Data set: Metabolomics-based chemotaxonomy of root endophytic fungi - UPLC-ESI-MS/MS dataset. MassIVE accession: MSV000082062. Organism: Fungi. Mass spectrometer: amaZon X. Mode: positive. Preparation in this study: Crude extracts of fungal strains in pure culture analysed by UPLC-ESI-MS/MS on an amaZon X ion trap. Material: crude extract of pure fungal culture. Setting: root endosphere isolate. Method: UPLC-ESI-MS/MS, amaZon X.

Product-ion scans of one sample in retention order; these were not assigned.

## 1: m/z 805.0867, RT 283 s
302.803=214 328.803=277 396.959=321 410.897=106 412.933=966 413.869=120
414.957=999 415.930=336 474.879=102 479.178=154 489.241=202 493.072=121
507.213=142 532.960=90 543.178=96 553.147=230 589.465=118 591.272=108
611.928=290 623.179=140 661.255=155 680.960=357 687.959=120 689.991=164
716.527=121 723.647=134 744.460=102 757.112=193 759.113=159 765.179=110
770.146=125 774.116=181 776.251=271 786.218=372 787.043=164 788.000=159

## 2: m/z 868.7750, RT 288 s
378.153=57 380.139=76 396.144=63 398.083=50 414.227=38 416.146=58
706.388=42 720.411=59 721.340=55 722.389=194 723.397=110 724.391=240
725.435=87 850.471=971 851.439=474 852.437=155 852.604=38 866.463=999

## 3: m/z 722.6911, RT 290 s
330.942=42 378.075=60 396.121=35 397.116=31 414.064=185 415.030=51
535.210=37 560.310=79 575.188=48 576.180=310 576.338=69 577.223=71
578.242=131 685.077=34 686.178=58 702.680=39 703.897=43 704.359=999
705.330=397 705.494=74 706.330=228

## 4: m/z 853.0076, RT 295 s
398.154=213 399.201=97 560.278=33 706.417=999 707.394=745 708.386=213
709.435=37

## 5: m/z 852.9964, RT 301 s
380.072=31 398.160=291 399.178=102 560.303=37 706.401=999 706.645=73
707.410=727 708.394=305 709.434=57

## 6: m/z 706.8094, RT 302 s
380.137=92 398.169=552 399.172=152 560.297=999 561.274=406 562.276=105
704.379=50

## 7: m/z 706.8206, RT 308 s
380.150=93 398.163=661 399.130=127 560.272=999 561.267=455 562.255=120

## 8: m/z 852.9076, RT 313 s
398.155=307 399.166=126 706.460=999 707.413=803 708.419=182 850.610=38

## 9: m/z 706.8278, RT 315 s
380.161=93 381.173=38 398.165=507 399.173=156 560.266=999 561.253=373
562.238=113 563.289=34 688.331=41

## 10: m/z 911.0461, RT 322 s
380.080=132 398.086=368 399.241=197 415.018=100 417.037=238 456.036=133
499.065=202 513.178=97 517.114=208 518.119=99 600.960=107 706.254=132
706.570=148 707.305=107 708.366=125 724.335=160 729.380=101 748.292=150
749.337=385 750.392=581 751.380=280 753.243=105 764.388=999 765.410=466
794.298=148 850.312=197 850.517=205 851.532=448 852.524=128 859.335=116
873.287=109 875.090=133 892.584=101 893.624=167 894.299=133 909.383=275

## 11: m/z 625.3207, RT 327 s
230.085=40 322.834=33 363.991=41 415.209=35 424.897=32 426.074=63
459.889=93 461.032=51 461.988=111 463.015=96 486.994=80 487.984=999
488.978=307 489.969=86 512.806=42 562.189=59 581.167=32 589.201=115
607.048=49

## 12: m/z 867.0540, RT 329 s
272.959=72 380.099=146 398.115=430 399.075=132 414.975=181 415.299=113
416.011=185 417.072=148 439.928=85 500.117=89 500.974=76 501.220=101
502.131=88 528.117=101 529.741=133 643.085=81 706.348=999 706.594=107
707.399=391 720.470=377 721.357=469 722.342=888 722.507=299 723.389=417
749.085=87 752.928=88 810.303=102 828.870=118 836.422=242 847.280=89
848.396=130 849.153=136 850.380=703 850.550=107 851.438=228 865.400=213

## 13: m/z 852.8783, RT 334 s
398.133=220 399.157=85 706.387=999 707.379=681 708.371=217 709.381=44

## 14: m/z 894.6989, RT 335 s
403.053=64 415.012=245 415.913=161 417.015=130 432.965=999 433.985=340
481.034=320 482.128=462 483.110=809 484.104=142 485.074=108 499.253=62
500.165=100 501.179=123 502.272=119 502.972=442 503.433=79 512.966=62
515.178=67 534.959=67 547.803=101 581.178=67 692.991=59 706.421=220
734.400=92 748.373=187 749.334=288 750.392=71 759.023=67 835.386=71
836.459=108 844.428=62 847.460=79 857.214=176 866.365=63 875.000=75

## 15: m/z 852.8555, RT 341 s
398.130=236 399.147=125 440.945=31 560.192=38 706.421=999 707.386=750
708.434=162 777.319=38

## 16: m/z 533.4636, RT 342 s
202.889=587 203.810=71 207.115=60 215.804=77 241.978=110 263.959=65
300.780=65 323.837=62 342.041=61 351.804=72 352.980=245 360.015=83
372.897=81 375.836=61 379.061=187 395.922=73 396.401=77 396.839=82
397.035=72 397.896=103 415.004=506 415.105=90 416.015=161 434.097=60
435.234=68 478.115=204 479.159=166 492.788=83 495.811=61 496.148=999
497.102=420 501.334=76 513.857=143 514.199=613 514.743=77 515.191=614

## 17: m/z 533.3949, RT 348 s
175.115=75 196.063=84 256.895=39 268.865=35 280.896=49 291.209=73
292.209=81 293.241=203 299.928=235 325.084=155 332.990=108 353.146=32
355.114=54 374.880=44 378.965=88 415.114=272 427.835=226 442.989=255
451.835=116 455.178=92 457.959=144 478.208=90 479.116=74 496.085=102
496.493=47 498.928=105 502.990=143 514.003=43 515.126=119 516.080=999
516.867=116 517.069=78

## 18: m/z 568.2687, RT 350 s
213.865=50 241.022=46 319.022=56 377.046=154 377.282=72 391.990=45
393.064=185 419.034=357 420.078=164 428.059=41 432.116=52 436.900=46
437.120=92 438.015=72 450.210=62 451.036=60 460.949=96 461.876=90
465.997=55 472.123=174 477.106=124 478.116=51 479.042=999 479.214=249
480.006=355 480.187=51 481.112=92 497.086=119 508.161=241 509.085=44
510.153=85 523.179=58 532.155=137 533.212=103 550.265=98 551.223=84

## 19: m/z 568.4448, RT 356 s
319.059=142 359.042=101 375.040=76 377.002=102 390.090=79 392.995=45
407.977=246 419.079=920 420.040=278 421.110=38 428.062=35 437.041=230
438.060=33 450.022=31 461.087=59 464.126=53 472.114=80 473.079=68
474.116=33 479.090=999 480.108=289 481.140=56 488.106=53 490.120=138
494.959=33 497.102=121 508.143=370 509.134=81 532.179=163 533.140=95
550.150=157 551.175=54

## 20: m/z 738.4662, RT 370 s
203.973=258 253.062=709 271.075=408 303.959=165 324.991=218 345.958=282
346.866=415 355.032=144 413.021=495 434.178=175 558.182=355 559.428=159
568.085=134 573.109=193 574.975=157 575.195=518 579.111=559 586.272=123
593.143=307 594.030=126 605.897=123 622.053=248 624.053=292 625.241=217
627.897=213 660.271=171 663.124=214 663.287=232 663.698=125 664.274=191
701.147=242 703.561=125 719.453=223 720.409=204 721.218=999 721.380=232

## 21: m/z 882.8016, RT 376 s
392.093=75 410.062=154 411.167=56 419.044=33 424.996=61 427.082=69
428.073=999 429.075=238 488.991=39 563.897=56 590.202=152 736.310=440
737.333=177 738.462=42 745.867=43 749.054=31 753.149=34 821.368=44
843.393=40 845.244=37 846.204=46 863.507=30

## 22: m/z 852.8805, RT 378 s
398.159=99 399.197=31 414.956=35 458.960=999 459.981=240 461.051=67
706.361=198 707.431=103 708.342=42

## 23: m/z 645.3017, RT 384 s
202.896=646 414.872=42 463.109=124 465.080=999 466.035=183 467.199=276
524.051=62 536.681=32 581.177=58 607.902=37 609.162=54 610.179=37
626.135=55 627.276=65

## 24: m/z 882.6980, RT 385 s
382.803=471 405.991=322 420.763=467 425.053=330 427.072=766 428.031=884
446.960=298 487.170=367 488.103=705 489.044=397 491.080=719 505.179=469
520.053=330 559.085=286 579.147=421 590.259=286 701.712=351 707.240=330
735.288=343 736.348=999 737.328=297 738.334=445 750.365=285 800.709=333
806.272=407 818.286=401 820.106=728 821.054=291 824.553=283 827.491=337
844.117=518 845.484=676 846.181=306 863.335=677 865.034=528 865.359=673

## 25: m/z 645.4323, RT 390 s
202.806=99 202.980=97 206.928=71 347.955=65 410.991=49 464.138=54
465.128=999 466.132=583 467.135=294 468.182=48 481.960=36 518.179=41
581.944=47 598.197=58 605.556=68 610.398=31 613.969=93 617.209=77
626.161=38 627.079=61 629.268=55

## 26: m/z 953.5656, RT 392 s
329.944=78 347.982=999 349.144=51 373.096=137 391.054=120 407.139=80
409.115=74 423.147=52 425.068=137 426.040=43 427.157=39 479.015=45
481.111=40 495.112=34 497.028=38 524.900=38 557.959=30 587.304=33
587.909=32 606.180=53 667.366=54 755.991=30 770.476=32 770.698=38
771.349=39 771.918=55 772.168=58 772.516=31 773.205=50 918.315=34
934.012=46 934.515=67 936.212=35 936.427=51

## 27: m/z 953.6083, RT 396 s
348.044=999 352.897=132 373.132=564 391.096=423 407.163=135 408.971=153
425.171=120 477.014=121 479.052=245 494.931=130 497.047=203 569.928=136
570.928=144 589.300=188 607.200=121 630.209=132 678.178=207 754.943=149
756.151=166 772.460=125 804.961=132 832.272=230 863.117=181 863.565=137
871.542=114 898.346=222 904.088=161 906.277=159 906.868=129 907.106=166
916.453=128 917.481=242 925.053=183 934.273=148 940.053=241 951.616=864

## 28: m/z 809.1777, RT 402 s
414.998=999 415.956=234 416.965=353 417.997=49

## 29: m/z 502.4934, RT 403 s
276.896=48 285.084=65 296.866=57 298.053=153 322.115=87 325.366=112
328.897=66 330.022=70 332.053=199 334.803=89 337.147=115 338.928=83
341.055=67 372.053=999 372.945=325 373.128=99 374.146=37 392.241=103
416.914=82 420.866=61 423.001=142 425.072=69 426.805=116 474.209=67
481.990=100 483.046=147 484.240=72

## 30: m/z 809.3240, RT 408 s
398.917=85 414.969=923 415.884=144 416.097=64 416.980=999 418.003=200
447.936=35 611.085=47 690.044=44 745.329=34 772.256=55
